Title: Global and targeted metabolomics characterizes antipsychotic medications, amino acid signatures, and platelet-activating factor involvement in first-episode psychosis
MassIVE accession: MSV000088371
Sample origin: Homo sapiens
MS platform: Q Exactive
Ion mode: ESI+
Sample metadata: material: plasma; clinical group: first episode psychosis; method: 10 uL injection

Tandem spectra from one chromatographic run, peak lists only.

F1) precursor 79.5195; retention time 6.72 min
76.5153 8
63.9980 9
56.9651 100
53.0025 14

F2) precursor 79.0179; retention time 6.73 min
79.0214 14
76.5153 12
67.5100 7
63.9980 15
61.0110 3
56.9651 100
53.0025 4

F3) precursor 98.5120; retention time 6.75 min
90.9477 19
87.0606 5
87.0042 19
72.9373 41
57.9352 5
56.9652 100
55.9348 22

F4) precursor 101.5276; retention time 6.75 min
97.0075 5
88.0231 20
79.0179 17
56.9651 100

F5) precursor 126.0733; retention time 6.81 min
126.0737 9
120.9809 11
102.9704 27
94.0356 5
93.0367 100
84.9597 85
79.0211 12
75.0261 16
71.9519 10
56.9651 81

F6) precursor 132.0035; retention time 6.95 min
122.0194 78
99.0033 50
97.0077 100
93.0367 26
90.9478 32
88.0216 18
72.9372 47
62.9293 29
56.9652 29
55.9347 33

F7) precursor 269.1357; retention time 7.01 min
269.1362 100
126.0733 84
93.0367 73
75.0261 4
68.0317 3
57.0701 3
56.9651 20
55.0547 5

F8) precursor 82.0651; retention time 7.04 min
74.9754 3
71.0292 3
56.9651 100

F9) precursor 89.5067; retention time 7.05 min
87.0041 9
79.0176 3
72.9372 33
56.9651 100
55.9347 29

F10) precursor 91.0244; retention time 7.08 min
88.0231 2
79.0180 5
65.0388 2
56.9651 100

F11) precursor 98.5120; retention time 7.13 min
90.9477 5
87.0038 15
77.8806 3
72.9372 20
71.0554 4
60.0190 4
56.9651 100
55.9348 17

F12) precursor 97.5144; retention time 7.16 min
90.9478 11
87.0040 14
72.9372 19
56.9651 100
55.9347 19
